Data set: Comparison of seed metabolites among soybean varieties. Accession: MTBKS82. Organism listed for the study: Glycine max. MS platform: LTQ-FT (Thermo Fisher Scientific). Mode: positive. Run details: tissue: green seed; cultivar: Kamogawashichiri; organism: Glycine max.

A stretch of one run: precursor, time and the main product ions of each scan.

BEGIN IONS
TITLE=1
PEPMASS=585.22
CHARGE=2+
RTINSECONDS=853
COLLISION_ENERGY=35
311.21 15
484.42 18
485.98 12
533.62 13
543.02 15
567.92 100
568.80 20
859.30 15
1023.46 15
1056.40 18
END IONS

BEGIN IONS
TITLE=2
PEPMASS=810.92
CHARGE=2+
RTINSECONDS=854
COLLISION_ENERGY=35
665.86 22
680.12 96
681.01 22
722.62 28
736.39 91
737.08 100
788.19 25
793.40 18
1164.64 33
1165.68 25
END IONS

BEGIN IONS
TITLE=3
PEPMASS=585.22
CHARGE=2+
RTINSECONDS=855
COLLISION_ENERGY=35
485.48 16
519.84 22
534.04 17
542.67 17
559.22 15
567.61 100
568.43 72
859.42 28
1023.35 18
1056.42 27
END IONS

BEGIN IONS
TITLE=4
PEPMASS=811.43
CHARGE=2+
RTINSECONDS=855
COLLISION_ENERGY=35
666.18 13
679.86 31
680.57 30
722.71 16
736.66 100
737.59 19
787.83 9
788.66 13
1164.63 17
1165.68 11
END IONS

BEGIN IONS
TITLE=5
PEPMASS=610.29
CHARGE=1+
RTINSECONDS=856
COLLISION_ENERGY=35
195.18 15
236.31 10
365.32 13
368.42 8
397.21 100
398.36 25
436.27 9
448.30 94
449.41 21
577.37 19
END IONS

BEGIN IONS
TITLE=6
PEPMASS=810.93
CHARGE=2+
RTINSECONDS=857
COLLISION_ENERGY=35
665.87 10
679.97 34
680.60 24
722.67 16
736.69 100
737.68 18
788.14 16
793.61 9
1164.66 15
1165.64 10
END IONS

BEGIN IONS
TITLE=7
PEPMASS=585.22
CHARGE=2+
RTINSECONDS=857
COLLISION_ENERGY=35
311.27 21
519.93 12
533.93 28
559.40 12
562.48 16
567.63 100
568.50 99
859.35 19
1023.31 13
1056.39 25
END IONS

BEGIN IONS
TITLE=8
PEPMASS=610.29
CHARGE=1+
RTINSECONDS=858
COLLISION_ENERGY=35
195.18 18
236.12 9
365.18 14
368.30 14
397.25 100
398.33 22
436.15 13
448.34 99
449.33 20
577.30 25
END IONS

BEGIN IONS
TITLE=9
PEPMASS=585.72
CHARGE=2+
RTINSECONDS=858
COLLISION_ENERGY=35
278.25 14
311.30 17
519.72 15
534.40 14
542.73 17
567.67 100
568.52 51
576.38 22
1023.33 13
1056.40 20
END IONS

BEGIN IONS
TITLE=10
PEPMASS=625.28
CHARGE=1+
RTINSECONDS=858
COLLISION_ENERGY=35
381.17 13
395.34 15
411.33 8
412.64 6
413.29 54
414.43 11
593.31 14
594.38 9
607.34 100
608.43 38
END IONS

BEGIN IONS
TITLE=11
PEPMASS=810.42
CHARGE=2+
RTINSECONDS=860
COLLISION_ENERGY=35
665.94 21
680.11 86
681.03 17
722.66 19
736.48 100
737.10 77
788.21 23
1164.65 37
1165.68 23
1221.67 15
END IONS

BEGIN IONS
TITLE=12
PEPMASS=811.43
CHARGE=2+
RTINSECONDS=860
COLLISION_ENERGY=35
665.88 17
666.61 16
680.15 89
681.10 20
722.62 23
736.40 100
737.14 94
788.71 19
1164.61 26
1165.63 22
END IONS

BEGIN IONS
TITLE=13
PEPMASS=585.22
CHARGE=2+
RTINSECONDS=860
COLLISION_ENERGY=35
311.33 23
519.11 16
534.04 21
542.79 16
553.88 15
567.58 100
568.41 84
859.23 37
1023.30 26
1056.49 45
END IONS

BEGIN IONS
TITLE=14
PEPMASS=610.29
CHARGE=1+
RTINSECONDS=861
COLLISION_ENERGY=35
195.18 13
236.29 9
365.29 10
368.16 13
397.27 100
398.34 21
436.24 13
448.29 84
449.30 25
577.35 22
END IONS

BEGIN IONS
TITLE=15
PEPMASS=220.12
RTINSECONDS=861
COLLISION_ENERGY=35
72.11 4
90.04 46
91.05 2
116.17 5
174.18 4
175.17 14
184.10 26
185.15 2
202.16 100
203.12 11
END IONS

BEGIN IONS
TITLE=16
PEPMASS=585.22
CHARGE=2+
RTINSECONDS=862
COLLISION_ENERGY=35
311.27 17
519.98 9
533.93 11
559.08 10
562.58 9
567.83 100
568.82 19
859.40 11
1056.40 17
1057.44 9
END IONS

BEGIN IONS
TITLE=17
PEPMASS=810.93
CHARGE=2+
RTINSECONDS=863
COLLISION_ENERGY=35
666.15 17
680.09 55
681.19 11
736.66 100
737.62 11
787.88 12
793.62 8
1065.59 9
1164.65 18
1165.65 12
END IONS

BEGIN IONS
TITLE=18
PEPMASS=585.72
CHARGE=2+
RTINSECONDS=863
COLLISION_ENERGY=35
311.21 23
484.49 12
529.59 12
542.90 15
559.53 12
562.53 14
567.64 100
568.46 73
859.30 23
1056.39 20
END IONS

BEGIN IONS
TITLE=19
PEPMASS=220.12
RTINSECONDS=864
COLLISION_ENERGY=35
72.14 3
90.16 39
116.12 5
173.18 2
174.18 5
175.14 15
184.12 31
185.21 3
202.15 100
203.23 11
END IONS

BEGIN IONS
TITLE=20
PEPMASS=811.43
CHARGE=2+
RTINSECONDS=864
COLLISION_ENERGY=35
666.11 15
680.15 54
681.06 20
722.70 15
736.68 100
737.58 20
788.19 14
1065.56 9
1164.59 18
1165.61 10
END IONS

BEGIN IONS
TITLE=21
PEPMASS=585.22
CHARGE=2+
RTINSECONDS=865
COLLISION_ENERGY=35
278.25 14
311.34 16
519.96 23
533.85 26
558.59 19
567.60 100
568.22 41
568.86 16
859.37 20
1056.36 26
END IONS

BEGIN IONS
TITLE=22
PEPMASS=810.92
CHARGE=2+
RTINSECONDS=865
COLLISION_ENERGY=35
665.96 15
666.60 21
680.11 95
681.14 19
722.70 26
736.37 85
737.10 100
788.18 27
1164.63 31
1165.62 17
END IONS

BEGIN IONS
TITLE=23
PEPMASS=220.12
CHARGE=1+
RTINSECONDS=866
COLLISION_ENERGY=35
72.00 3
90.16 42
91.09 2
116.09 6
174.21 6
175.22 28
184.14 31
185.15 3
202.18 100
203.21 11
END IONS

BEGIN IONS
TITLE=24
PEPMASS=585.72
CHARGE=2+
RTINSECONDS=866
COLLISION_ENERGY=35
311.37 12
519.97 10
542.60 9
562.44 10
567.88 100
568.96 22
576.29 10
859.33 14
1056.43 15
1057.41 9
END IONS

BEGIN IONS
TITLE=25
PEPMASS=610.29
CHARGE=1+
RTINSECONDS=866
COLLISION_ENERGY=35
195.22 16
365.22 11
368.34 8
396.40 8
397.29 100
398.29 25
436.32 12
448.24 95
449.28 24
577.35 19
END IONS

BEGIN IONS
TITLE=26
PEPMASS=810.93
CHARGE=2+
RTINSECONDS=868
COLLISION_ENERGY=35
666.20 18
680.10 57
722.71 15
727.87 10
736.69 100
737.58 26
788.25 17
793.34 10
1164.62 19
1165.59 14
END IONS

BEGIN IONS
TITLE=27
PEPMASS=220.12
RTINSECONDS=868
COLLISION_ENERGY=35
72.09 3
90.11 40
116.16 5
174.26 7
175.12 45
184.08 26
185.16 3
202.12 100
203.09 11
204.16 2
END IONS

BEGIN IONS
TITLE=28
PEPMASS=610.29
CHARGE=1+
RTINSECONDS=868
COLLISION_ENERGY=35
195.12 16
365.37 13
368.20 12
397.27 100
398.40 26
436.23 14
448.33 94
449.29 24
577.29 26
578.28 10
END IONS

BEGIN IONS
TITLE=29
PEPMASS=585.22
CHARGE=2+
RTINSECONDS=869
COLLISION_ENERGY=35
311.40 15
485.67 15
519.99 18
542.63 21
562.69 17
567.64 100
568.60 78
893.35 19
1023.42 15
1056.51 26
END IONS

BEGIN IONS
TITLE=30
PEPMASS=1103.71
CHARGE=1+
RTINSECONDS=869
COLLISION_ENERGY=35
485.48 17
486.34 14
647.31 22
665.31 100
666.33 35
892.60 13
1043.53 45
1044.61 15
1083.72 25
1084.67 13
END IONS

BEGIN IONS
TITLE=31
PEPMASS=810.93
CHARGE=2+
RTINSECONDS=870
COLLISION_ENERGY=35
665.87 9
666.55 11
680.10 57
681.07 15
722.83 19
736.60 100
737.59 19
788.20 19
1164.54 18
1165.56 13
END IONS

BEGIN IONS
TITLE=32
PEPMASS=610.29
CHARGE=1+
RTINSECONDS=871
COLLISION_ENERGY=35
195.13 18
236.22 8
365.27 15
368.19 8
397.24 100
398.28 21
436.23 12
448.26 97
449.39 22
577.36 22
END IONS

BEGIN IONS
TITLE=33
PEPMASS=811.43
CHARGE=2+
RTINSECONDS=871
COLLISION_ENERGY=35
666.15 24
680.16 100
681.05 21
722.48 14
736.38 88
737.12 93
788.20 37
1164.65 29
1165.62 20
1221.61 14
END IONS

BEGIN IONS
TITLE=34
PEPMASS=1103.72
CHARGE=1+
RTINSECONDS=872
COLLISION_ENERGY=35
485.33 13
607.45 12
632.43 9
647.45 15
665.36 100
666.42 40
1043.52 31
1044.59 23
1083.65 21
1084.73 12
END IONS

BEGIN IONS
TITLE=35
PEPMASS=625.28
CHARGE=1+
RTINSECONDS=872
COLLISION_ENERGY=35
381.35 13
395.29 20
411.43 5
412.53 5
413.37 51
414.42 11
448.34 5
593.47 12
607.34 100
608.42 46
END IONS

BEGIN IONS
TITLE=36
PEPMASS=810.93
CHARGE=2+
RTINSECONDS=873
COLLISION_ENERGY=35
665.89 11
680.12 59
681.11 10
722.39 11
736.64 100
737.62 24
788.63 10
1164.64 17
1165.66 13
1221.66 10
END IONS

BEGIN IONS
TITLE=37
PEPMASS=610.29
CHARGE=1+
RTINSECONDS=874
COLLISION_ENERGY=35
195.13 14
236.23 6
365.16 8
368.32 9
397.25 100
398.36 25
436.23 15
448.25 95
449.21 23
577.35 28
END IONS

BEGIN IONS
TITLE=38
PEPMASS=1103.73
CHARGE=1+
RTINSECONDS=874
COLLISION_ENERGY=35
486.40 16
647.29 17
648.42 13
665.36 100
666.44 34
892.44 12
1043.52 23
1044.44 21
1083.59 18
1084.61 13
END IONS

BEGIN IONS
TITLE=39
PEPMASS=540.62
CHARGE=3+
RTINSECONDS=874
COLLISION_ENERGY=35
481.98 6
491.58 27
498.07 13
509.57 12
510.30 8
525.95 7
680.06 12
736.43 100
737.12 86
738.11 11
END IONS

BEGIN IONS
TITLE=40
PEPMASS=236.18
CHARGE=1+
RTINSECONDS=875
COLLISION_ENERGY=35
86.10 100
87.07 6
END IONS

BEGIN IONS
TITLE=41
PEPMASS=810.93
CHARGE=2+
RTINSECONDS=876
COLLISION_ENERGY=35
666.14 16
679.87 39
680.53 29
722.44 10
736.64 100
737.60 19
788.22 19
1164.65 18
1165.59 9
1221.64 9
END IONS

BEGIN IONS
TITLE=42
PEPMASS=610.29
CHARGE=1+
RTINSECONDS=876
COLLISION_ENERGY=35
195.21 16
365.28 12
368.31 12
397.31 100
398.37 27
436.25 13
448.27 100
449.32 25
577.37 25
578.38 8
END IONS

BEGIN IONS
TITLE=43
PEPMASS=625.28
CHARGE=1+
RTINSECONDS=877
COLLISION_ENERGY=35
381.25 10
395.44 22
396.19 6
411.46 6
413.29 64
414.36 13
593.26 17
594.29 6
607.35 100
608.36 39
END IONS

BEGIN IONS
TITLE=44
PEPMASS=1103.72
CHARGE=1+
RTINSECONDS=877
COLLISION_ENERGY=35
485.39 12
647.45 15
648.43 12
665.35 100
666.38 49
892.60 15
1043.56 32
1044.63 15
1083.63 25
1084.70 14
END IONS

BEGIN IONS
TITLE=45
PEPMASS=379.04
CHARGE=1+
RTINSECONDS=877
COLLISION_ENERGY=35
309.99 100
311.08 13
312.07 29
END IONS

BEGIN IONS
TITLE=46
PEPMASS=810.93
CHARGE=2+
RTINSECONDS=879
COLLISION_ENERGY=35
666.13 18
679.89 30
680.55 32
723.14 11
736.68 100
737.58 20
787.98 12
788.72 8
1164.62 19
1165.60 11
END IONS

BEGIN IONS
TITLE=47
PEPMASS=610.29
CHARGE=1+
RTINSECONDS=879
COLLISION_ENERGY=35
195.18 15
365.20 10
368.29 9
397.23 100
398.28 26
436.17 13
448.28 87
449.32 23
577.34 21
578.37 9
END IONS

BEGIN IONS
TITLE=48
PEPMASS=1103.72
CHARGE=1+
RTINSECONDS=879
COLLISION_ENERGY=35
486.30 11
607.50 15
647.42 19
665.34 100
666.34 45
892.48 12
1043.56 36
1044.62 19
1083.66 24
1084.76 16
END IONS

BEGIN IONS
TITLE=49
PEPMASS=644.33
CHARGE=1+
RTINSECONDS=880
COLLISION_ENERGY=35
244.20 100
245.27 12
345.25 11
401.22 4
498.14 3
609.20 4
613.62 2
624.93 6
626.29 8
627.30 7
END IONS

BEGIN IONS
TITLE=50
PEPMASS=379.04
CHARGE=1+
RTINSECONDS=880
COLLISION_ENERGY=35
309.99 100
311.02 13
312.09 28
END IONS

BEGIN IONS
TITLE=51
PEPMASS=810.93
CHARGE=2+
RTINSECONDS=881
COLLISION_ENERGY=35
666.11 14
680.12 59
681.10 11
723.06 10
736.64 100
737.57 23
788.21 21
1065.50 9
1164.68 18
1165.73 10
END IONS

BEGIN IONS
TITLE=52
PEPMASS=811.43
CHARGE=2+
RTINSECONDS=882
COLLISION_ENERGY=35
666.18 23
679.86 46
680.49 37
681.09 17
722.71 27
736.39 84
737.15 100
788.07 19
1164.60 24
1165.66 16
END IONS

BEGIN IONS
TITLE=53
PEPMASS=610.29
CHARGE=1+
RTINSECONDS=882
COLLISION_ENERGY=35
195.15 18
236.23 9
365.25 12
368.28 9
397.24 97
398.31 25
436.27 11
448.30 100
449.30 20
577.32 26
END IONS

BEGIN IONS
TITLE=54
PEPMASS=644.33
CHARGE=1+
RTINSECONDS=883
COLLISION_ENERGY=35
227.26 3
244.15 100
245.30 12
345.38 9
401.27 5
498.25 3
609.02 6
625.50 4
626.40 14
627.56 3
END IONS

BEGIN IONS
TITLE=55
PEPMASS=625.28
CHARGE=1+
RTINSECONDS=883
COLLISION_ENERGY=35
381.41 9
395.28 15
411.39 7
412.74 7
413.38 60
414.33 16
593.38 12
607.27 100
608.29 37
609.36 6
END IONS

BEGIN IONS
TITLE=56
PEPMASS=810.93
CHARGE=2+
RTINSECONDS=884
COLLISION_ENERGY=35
665.94 25
666.61 16
680.13 100
681.07 18
722.70 20
736.41 87
737.14 95
787.97 21
1164.66 26
1165.68 20
END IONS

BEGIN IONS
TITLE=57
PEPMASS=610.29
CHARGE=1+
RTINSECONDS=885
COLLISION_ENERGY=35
195.16 15
236.28 9
365.23 18
368.37 12
397.33 100
398.35 25
436.25 13
448.28 88
449.28 26
577.38 27
END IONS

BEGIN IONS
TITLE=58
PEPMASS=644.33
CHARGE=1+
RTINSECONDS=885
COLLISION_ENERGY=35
227.23 4
244.24 100
245.38 7
345.20 9
460.35 3
519.96 4
559.12 6
603.10 5
608.88 13
626.45 10
END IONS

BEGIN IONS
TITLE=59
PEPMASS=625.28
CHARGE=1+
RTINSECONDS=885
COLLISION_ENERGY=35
381.28 8
395.30 15
411.27 6
412.55 7
413.27 52
414.34 14
593.21 11
594.03 5
607.38 100
608.40 55
END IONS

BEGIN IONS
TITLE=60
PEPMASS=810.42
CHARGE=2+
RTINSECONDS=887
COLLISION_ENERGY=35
665.91 17
680.09 93
681.06 24
722.61 25
736.34 90
737.17 100
788.74 19
793.18 18
1065.55 17
1164.60 36
END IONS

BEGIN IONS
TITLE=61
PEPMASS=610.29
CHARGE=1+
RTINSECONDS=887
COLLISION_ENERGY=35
195.21 21
365.25 14
368.23 10
396.50 11
397.33 97
398.38 26
436.26 14
448.24 100
449.28 21
577.38 27
END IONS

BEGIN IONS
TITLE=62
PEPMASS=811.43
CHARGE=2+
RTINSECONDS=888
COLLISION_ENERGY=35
666.13 17
680.19 56
681.16 14
722.75 15
736.67 100
737.52 13
788.18 23
793.63 9
1164.66 20
1165.65 16
END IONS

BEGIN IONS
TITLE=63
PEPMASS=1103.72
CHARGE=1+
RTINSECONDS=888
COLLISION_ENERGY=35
485.33 12
647.32 21
665.35 100
666.39 35
667.49 11
892.69 14
1043.50 33
1044.53 19
1083.64 19
1084.67 21
END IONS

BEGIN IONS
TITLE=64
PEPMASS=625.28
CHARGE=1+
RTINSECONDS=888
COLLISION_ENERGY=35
381.42 5
395.33 19
396.42 6
413.24 66
414.21 8
448.46 4
593.40 14
594.43 4
607.36 100
608.39 29
END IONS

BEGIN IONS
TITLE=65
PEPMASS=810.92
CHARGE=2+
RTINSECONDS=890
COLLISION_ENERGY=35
665.86 14
666.57 11
680.12 62
681.18 12
722.67 16
736.68 100
737.57 21
788.28 21
1065.66 9
1164.71 19
END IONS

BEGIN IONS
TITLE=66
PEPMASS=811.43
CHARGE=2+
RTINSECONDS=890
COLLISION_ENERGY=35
666.12 28
680.15 98
722.67 21
736.45 100
737.15 96
788.10 26
793.32 13
1065.58 15
1164.64 29
1165.66 19
END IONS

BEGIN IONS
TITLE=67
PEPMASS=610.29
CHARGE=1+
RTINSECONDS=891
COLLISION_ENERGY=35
195.22 16
236.28 6
365.16 13
368.33 10
397.23 100
398.31 28
436.44 9
448.30 89
449.28 24
577.35 20
END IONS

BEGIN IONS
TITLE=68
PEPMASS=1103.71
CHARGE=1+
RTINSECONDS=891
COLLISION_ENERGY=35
485.39 14
486.34 12
647.40 20
665.42 100
666.41 34
667.43 10
892.55 11
1043.49 34
1044.52 16
1083.64 25
END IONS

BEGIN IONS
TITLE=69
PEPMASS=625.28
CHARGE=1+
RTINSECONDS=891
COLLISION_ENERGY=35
195.22 4
381.30 13
395.26 30
396.40 6
411.39 4
413.31 63
414.30 13
593.39 16
607.37 100
608.39 42
END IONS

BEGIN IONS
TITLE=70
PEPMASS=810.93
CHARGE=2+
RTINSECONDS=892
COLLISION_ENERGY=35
666.18 19
679.87 36
680.57 35
722.42 10
736.67 100
737.64 29
788.30 13
1065.49 9
1164.63 23
1165.70 12
END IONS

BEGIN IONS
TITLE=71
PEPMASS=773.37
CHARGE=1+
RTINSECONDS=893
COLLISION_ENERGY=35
226.11 5
258.19 4
356.29 7
373.25 100
374.27 11
474.30 9
626.35 7
753.55 3
755.40 6
756.50 5
END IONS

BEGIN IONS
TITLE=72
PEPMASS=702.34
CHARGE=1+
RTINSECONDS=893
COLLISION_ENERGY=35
226.24 11
258.20 3
356.33 6
373.26 100
374.30 14
474.27 12
475.35 3
555.43 3
684.31 11
685.29 6
END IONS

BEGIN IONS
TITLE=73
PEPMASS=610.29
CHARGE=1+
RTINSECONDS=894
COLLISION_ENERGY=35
195.15 22
365.28 14
368.18 11
396.63 12
397.31 100
398.26 25
436.17 14
448.26 98
449.27 31
577.34 27
END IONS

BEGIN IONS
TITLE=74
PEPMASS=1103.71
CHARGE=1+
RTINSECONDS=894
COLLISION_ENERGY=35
485.55 15
647.39 25
648.46 11
665.34 100
666.39 39
667.38 13
892.50 21
1043.44 37
1044.47 29
1083.72 24
END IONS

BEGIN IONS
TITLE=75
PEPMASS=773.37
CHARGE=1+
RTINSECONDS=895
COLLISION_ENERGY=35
226.19 6
258.17 5
259.30 3
356.15 5
373.18 100
374.34 16
474.36 8
626.35 8
755.37 7
756.31 4
END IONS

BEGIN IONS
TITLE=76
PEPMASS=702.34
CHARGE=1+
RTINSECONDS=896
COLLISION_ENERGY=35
226.21 8
258.23 2
276.25 1
356.36 6
373.28 100
374.34 15
474.28 12
475.33 3
684.39 10
685.33 4
END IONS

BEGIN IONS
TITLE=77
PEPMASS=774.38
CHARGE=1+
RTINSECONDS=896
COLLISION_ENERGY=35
226.23 5
258.29 2
356.28 7
373.25 100
374.31 21
401.12 3
474.28 7
626.29 8
755.44 8
756.38 4
END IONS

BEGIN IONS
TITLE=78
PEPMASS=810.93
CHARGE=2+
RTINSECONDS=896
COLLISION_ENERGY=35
666.14 17
680.09 60
681.16 12
722.41 11
736.69 100
737.69 25
788.29 20
1065.53 12
1164.64 23
1165.61 12
END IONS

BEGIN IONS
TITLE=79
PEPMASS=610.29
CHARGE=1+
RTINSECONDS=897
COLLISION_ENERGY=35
195.13 17
236.28 8
365.29 15
368.41 9
397.27 100
398.34 23
436.29 10
448.28 99
449.30 23
577.40 23
END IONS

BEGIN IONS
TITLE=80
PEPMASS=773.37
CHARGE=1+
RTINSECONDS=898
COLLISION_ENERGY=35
226.20 5
258.19 4
259.24 3
356.22 6
373.24 100
374.30 16
474.28 8
626.28 8
755.36 8
756.32 5
END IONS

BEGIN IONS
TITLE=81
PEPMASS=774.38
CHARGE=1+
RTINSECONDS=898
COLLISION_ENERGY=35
226.19 4
258.11 4
356.27 7
373.20 100
374.22 20
474.42 7
626.27 7
627.42 4
755.36 9
756.41 4
END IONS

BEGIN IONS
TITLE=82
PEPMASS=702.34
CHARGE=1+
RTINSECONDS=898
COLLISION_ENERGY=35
226.20 7
258.27 2
356.06 6
373.25 100
374.31 12
474.33 13
475.38 2
555.28 2
684.32 11
685.37 4
END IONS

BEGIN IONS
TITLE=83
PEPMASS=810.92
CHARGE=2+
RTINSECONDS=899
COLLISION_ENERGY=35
666.20 16
679.86 32
680.56 30
722.42 9
723.15 9
736.66 100
737.59 16
788.15 14
1164.70 16
1221.71 8
END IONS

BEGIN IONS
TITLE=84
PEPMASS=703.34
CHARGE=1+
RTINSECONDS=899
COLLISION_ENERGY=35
226.16 7
258.20 3
356.23 6
373.21 100
374.23 16
474.35 14
475.43 2
555.14 3
684.33 12
685.32 6
END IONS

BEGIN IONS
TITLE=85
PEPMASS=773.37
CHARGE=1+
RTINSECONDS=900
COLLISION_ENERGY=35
226.20 6
258.17 4
356.21 7
373.24 100
374.18 17
474.30 10
587.26 2
626.31 9
755.43 9
756.52 3
END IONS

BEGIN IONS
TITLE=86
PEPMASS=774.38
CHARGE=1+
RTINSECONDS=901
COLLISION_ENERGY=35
226.22 5
258.26 3
356.33 6
373.25 100
374.22 16
474.28 8
587.29 2
626.25 7
755.37 8
756.34 5
END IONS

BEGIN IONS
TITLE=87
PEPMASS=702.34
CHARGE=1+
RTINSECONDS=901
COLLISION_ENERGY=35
226.12 9
258.30 3
259.24 3
356.23 6
373.25 100
374.22 15
474.30 14
475.41 3
684.36 12
685.42 5
END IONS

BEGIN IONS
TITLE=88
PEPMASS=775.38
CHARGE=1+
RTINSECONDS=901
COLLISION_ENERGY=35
226.13 5
258.15 5
356.22 7
373.22 100
374.22 18
375.32 3
474.27 9
626.34 9
755.42 7
756.37 3
END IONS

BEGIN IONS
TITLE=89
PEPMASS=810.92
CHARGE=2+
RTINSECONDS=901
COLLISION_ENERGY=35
666.13 21
679.86 37
680.60 36
722.70 18
736.70 100
737.59 23
788.16 19
1164.66 21
1165.64 13
1221.67 10
END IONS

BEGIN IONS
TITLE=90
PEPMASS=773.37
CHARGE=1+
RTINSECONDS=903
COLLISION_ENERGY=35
226.26 5
258.16 3
259.14 2
356.29 6
373.25 100
374.25 16
474.25 9
626.34 9
755.42 9
756.40 4
END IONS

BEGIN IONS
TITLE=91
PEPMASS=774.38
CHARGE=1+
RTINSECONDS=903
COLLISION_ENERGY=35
226.17 4
258.29 3
356.20 6
373.22 100
374.23 18
474.29 9
608.33 2
626.34 8
755.37 8
756.43 3
END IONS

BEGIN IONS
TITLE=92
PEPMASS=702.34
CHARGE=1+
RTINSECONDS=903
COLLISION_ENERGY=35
226.18 9
258.26 3
356.28 5
373.24 100
374.30 14
474.27 16
475.22 2
555.29 3
684.23 11
685.30 6
END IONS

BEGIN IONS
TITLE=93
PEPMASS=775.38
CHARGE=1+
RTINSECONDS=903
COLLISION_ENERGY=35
226.19 5
356.17 7
373.23 100
374.20 19
375.37 3
474.40 8
587.35 3
626.33 7
755.40 8
756.40 3
END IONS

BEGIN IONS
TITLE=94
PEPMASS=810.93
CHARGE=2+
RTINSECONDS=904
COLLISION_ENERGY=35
666.15 21
680.09 72
681.07 10
722.45 12
736.65 100
737.57 27
788.18 19
1164.61 19
1165.63 12
1221.64 9
END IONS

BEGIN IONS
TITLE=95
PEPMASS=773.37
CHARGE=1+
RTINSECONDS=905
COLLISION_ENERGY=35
226.23 5
258.24 5
356.23 6
373.21 100
374.32 17
474.40 8
626.31 8
627.42 2
755.34 9
756.34 4
END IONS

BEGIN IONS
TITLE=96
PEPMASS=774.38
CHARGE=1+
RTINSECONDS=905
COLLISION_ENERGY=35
226.23 5
258.16 3
356.29 5
373.26 100
374.25 17
474.26 10
626.29 7
753.69 4
755.33 8
756.38 5
END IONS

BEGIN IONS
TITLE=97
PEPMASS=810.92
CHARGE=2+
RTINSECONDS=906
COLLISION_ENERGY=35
666.17 16
679.84 31
680.58 33
736.64 100
737.57 20
788.18 15
1065.58 8
1164.61 15
1165.58 12
1221.66 9
END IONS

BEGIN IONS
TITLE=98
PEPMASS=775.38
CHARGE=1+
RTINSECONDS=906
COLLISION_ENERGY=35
226.15 5
258.27 4
356.33 6
373.21 100
374.21 16
474.30 8
626.38 9
753.92 4
755.42 9
756.37 5
END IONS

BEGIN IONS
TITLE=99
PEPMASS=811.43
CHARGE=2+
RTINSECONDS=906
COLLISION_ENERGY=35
666.10 14
680.13 52
681.14 11
722.66 13
736.64 100
737.65 18
788.15 20
793.73 8
1065.66 8
1164.59 16
END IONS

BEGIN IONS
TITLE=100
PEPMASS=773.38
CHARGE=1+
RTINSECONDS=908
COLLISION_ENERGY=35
226.25 5
258.20 4
356.29 8
373.23 100
374.32 14
474.36 5
626.40 8
753.60 10
755.36 7
756.42 3
END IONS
